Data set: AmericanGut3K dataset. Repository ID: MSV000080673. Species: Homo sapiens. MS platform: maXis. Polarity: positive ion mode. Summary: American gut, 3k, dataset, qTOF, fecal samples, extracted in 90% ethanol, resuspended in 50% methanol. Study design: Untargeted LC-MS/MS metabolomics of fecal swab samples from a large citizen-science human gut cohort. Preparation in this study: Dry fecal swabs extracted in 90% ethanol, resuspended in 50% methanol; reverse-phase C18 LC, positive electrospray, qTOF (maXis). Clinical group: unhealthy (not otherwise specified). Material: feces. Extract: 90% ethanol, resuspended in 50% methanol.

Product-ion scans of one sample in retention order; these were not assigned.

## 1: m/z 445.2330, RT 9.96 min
MZ, int [%]
98.984, 9
107.966, 14
149.097, 20
187.031, 10
217.131, 14
224.139, 16
247.730, 23
261.123, 10
278.893, 10
325.271, 9
353.216, 17
385.271, 11
387.267, 10
399.233, 55
400.309, 10
443.238, 15
443.306, 64
443.337, 100

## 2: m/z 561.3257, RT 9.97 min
MZ, int [%]
111.116, 4
130.059, 13
140.041, 5
175.137, 5
310.312, 5
321.299, 5
353.162, 5
363.171, 5
399.209, 5
414.875, 4
458.279, 7
505.531, 5
513.351, 5
515.085, 6
515.324, 16
559.381, 100
559.519, 32
561.328, 82

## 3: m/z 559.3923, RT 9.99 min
MZ, int [%]
87.042, 94
124.084, 100
140.040, 39
178.988, 36
190.898, 70
203.127, 44
242.976, 36
280.218, 37
336.287, 34
457.278, 84
515.324, 48
518.974, 33
538.505, 52
540.339, 41
544.469, 33
556.380, 59
557.287, 36
557.443, 41

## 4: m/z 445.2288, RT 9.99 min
MZ, int [%]
101.094, 12
107.966, 10
161.057, 8
214.115, 12
279.139, 7
299.140, 8
342.194, 10
399.245, 22
400.229, 10
401.098, 13
401.375, 7
403.102, 9
427.290, 9
443.104, 9
443.293, 22
443.336, 100
443.421, 9

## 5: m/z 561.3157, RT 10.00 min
MZ, int [%]
124.084, 8
146.110, 5
190.100, 4
299.287, 6
309.340, 6
310.305, 7
340.724, 4
344.904, 6
399.179, 5
404.444, 4
515.322, 20
516.318, 4
526.280, 4
558.453, 6
559.045, 6
559.305, 6
559.379, 100
559.520, 28

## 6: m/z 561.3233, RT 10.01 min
MZ, int [%]
123.115, 4
124.083, 5
209.203, 5
214.139, 4
227.130, 4
282.278, 4
299.111, 4
303.103, 4
310.310, 7
322.970, 5
480.348, 6
515.311, 9
530.509, 4
558.456, 10
559.249, 4
559.385, 99
559.517, 28
561.324, 100

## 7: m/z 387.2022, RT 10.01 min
MZ, int [%]
118.087, 4
167.144, 5
199.058, 3
218.989, 3
225.039, 3
237.133, 4
330.964, 4
341.192, 8
368.243, 3
385.254, 37
385.292, 8
387.199, 100

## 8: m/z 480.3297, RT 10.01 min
MZ, int [%]
87.044, 26
98.985, 90
116.993, 30
124.937, 100
131.029, 29
171.104, 24
173.124, 28
239.145, 22
269.170, 20
311.094, 20
311.134, 33
342.210, 29
359.222, 21
421.181, 23
435.350, 29
436.360, 31
469.272, 22
478.826, 23

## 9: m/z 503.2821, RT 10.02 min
MZ, int [%]
98.982, 8
121.061, 5
124.985, 6
148.104, 4
158.964, 3
160.116, 4
192.976, 4
319.140, 5
335.110, 5
366.019, 4
378.811, 4
386.665, 4
437.187, 6
438.210, 5
457.276, 21
500.475, 3
501.376, 6
503.280, 100

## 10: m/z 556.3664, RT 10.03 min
MZ, int [%]
81.029, 18
87.043, 80
89.059, 17
124.038, 17
124.082, 53
125.084, 21
177.101, 22
178.220, 20
203.124, 31
250.970, 16
282.285, 15
285.160, 17
530.844, 16
553.225, 29
553.346, 40
553.427, 16
553.857, 46
554.430, 100

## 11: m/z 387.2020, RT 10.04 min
MZ, int [%]
80.943, 3
248.981, 2
283.154, 2
330.170, 3
331.093, 2
339.339, 4
341.193, 9
381.328, 3
385.256, 20
387.199, 100

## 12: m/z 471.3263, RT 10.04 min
MZ, int [%]
185.184, 3
187.031, 2
300.156, 3
320.301, 4
321.116, 2
361.357, 3
363.174, 4
374.361, 3
396.875, 2
399.255, 4
408.980, 3
409.177, 3
450.319, 2
468.382, 3
468.423, 6
469.365, 6
471.327, 100

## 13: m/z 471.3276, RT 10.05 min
MZ, int [%]
85.101, 4
125.132, 3
171.133, 3
185.195, 5
198.185, 3
200.193, 4
213.148, 4
221.229, 4
381.251, 3
411.230, 3
412.277, 5
428.988, 3
459.285, 3
468.438, 7
468.821, 3
469.327, 3
469.392, 4
471.328, 100

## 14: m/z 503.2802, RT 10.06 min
MZ, int [%]
162.907, 3
268.286, 4
283.809, 4
315.266, 3
337.229, 3
358.189, 3
382.023, 3
399.236, 3
411.314, 3
457.280, 7
458.275, 4
458.342, 4
501.331, 12
503.284, 100

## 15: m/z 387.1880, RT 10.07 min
MZ, int [%]
95.085, 20
275.052, 11
339.330, 11
340.353, 13
341.187, 67
342.194, 15
385.194, 11
385.253, 100

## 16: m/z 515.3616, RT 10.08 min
MZ, int [%]
84.044, 100
89.056, 39
98.983, 33
210.110, 27
233.149, 28
248.100, 33
309.824, 25
349.204, 40
404.958, 31
452.974, 25
465.406, 27
467.323, 40
469.309, 60
470.096, 28
475.011, 31
512.515, 69
513.416, 58
513.846, 30

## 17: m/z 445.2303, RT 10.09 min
MZ, int [%]
133.085, 14
142.053, 21
158.969, 17
167.051, 15
181.108, 15
193.906, 10
209.166, 21
289.032, 13
317.136, 10
357.184, 13
374.974, 10
383.120, 13
399.238, 31
443.035, 10
443.261, 12
443.297, 100
443.329, 69
443.451, 16

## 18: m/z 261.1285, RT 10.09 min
MZ, int [%]
118.088, 5
227.234, 5
259.281, 5
261.130, 100

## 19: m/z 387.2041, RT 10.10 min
MZ, int [%]
87.055, 6
197.079, 5
241.098, 5
273.099, 5
275.083, 5
330.325, 4
341.189, 18
342.207, 4
344.210, 3
369.219, 4
385.256, 28
387.199, 100

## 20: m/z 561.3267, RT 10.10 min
MZ, int [%]
87.044, 4
218.133, 4
286.117, 5
290.125, 3
310.311, 8
330.842, 4
456.214, 5
457.265, 4
480.319, 4
495.300, 3
515.318, 14
525.985, 3
557.509, 5
558.451, 7
559.380, 75
559.457, 5
559.514, 17
561.327, 100

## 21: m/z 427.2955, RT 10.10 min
MZ, int [%]
90.975, 9
92.877, 5
177.112, 5
190.894, 5
258.956, 7
327.211, 4
342.980, 5
368.406, 6
425.319, 4
425.457, 5
427.302, 100

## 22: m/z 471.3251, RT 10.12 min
MZ, int [%]
135.114, 7
193.163, 4
246.115, 3
271.155, 4
286.282, 3
304.001, 4
384.966, 4
415.326, 3
427.293, 3
439.221, 4
451.433, 3
468.461, 3
469.310, 6
469.367, 4
471.331, 100

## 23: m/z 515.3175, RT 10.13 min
MZ, int [%]
84.042, 49
98.984, 60
104.992, 88
158.044, 77
175.958, 47
176.896, 51
176.957, 63
190.897, 51
239.111, 53
256.261, 60
287.108, 49
374.285, 44
400.169, 47
469.347, 51
472.325, 58
494.835, 40
499.180, 58
512.378, 100

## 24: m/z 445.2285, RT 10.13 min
MZ, int [%]
154.998, 19
155.069, 17
177.117, 15
234.994, 10
300.150, 17
343.186, 13
353.225, 19
379.050, 13
399.242, 14
400.233, 8
421.353, 13
428.140, 11
443.260, 10
443.337, 100

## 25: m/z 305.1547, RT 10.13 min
MZ, int [%]
104.007, 76
152.073, 73
218.082, 97
303.114, 100

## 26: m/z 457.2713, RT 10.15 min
MZ, int [%]
133.088, 29
153.164, 14
184.883, 16
200.199, 10
289.158, 10
327.247, 15
343.075, 15
375.000, 10
395.214, 19
399.134, 21
402.202, 15
443.248, 13
454.333, 11
455.276, 16
455.308, 21
457.272, 100

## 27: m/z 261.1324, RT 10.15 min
MZ, int [%]
125.084, 5
161.095, 5
176.071, 6
191.873, 6
244.163, 5
251.917, 6
261.130, 100

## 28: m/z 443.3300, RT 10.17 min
MZ, int [%]
88.047, 14
117.051, 11
146.086, 12
152.957, 11
183.064, 13
189.126, 13
277.064, 11
295.091, 11
323.204, 12
336.222, 12
353.196, 14
399.241, 34
404.959, 13
420.980, 11
441.207, 11
441.276, 18
441.369, 15
443.331, 100

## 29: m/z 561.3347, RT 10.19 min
MZ, int [%]
124.086, 6
173.063, 3
269.211, 3
281.286, 5
297.727, 5
341.340, 4
343.178, 4
345.249, 5
355.188, 4
407.758, 3
505.284, 3
515.316, 12
523.185, 3
537.892, 5
558.439, 7
559.381, 100
559.452, 8
559.517, 31

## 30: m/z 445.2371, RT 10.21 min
MZ, int [%]
87.042, 3
107.965, 3
162.050, 3
197.061, 3
205.139, 2
235.129, 6
267.197, 3
295.152, 2
310.190, 3
341.194, 3
382.978, 2
399.235, 9
410.116, 3
442.951, 2
443.291, 12
443.333, 12
445.241, 100
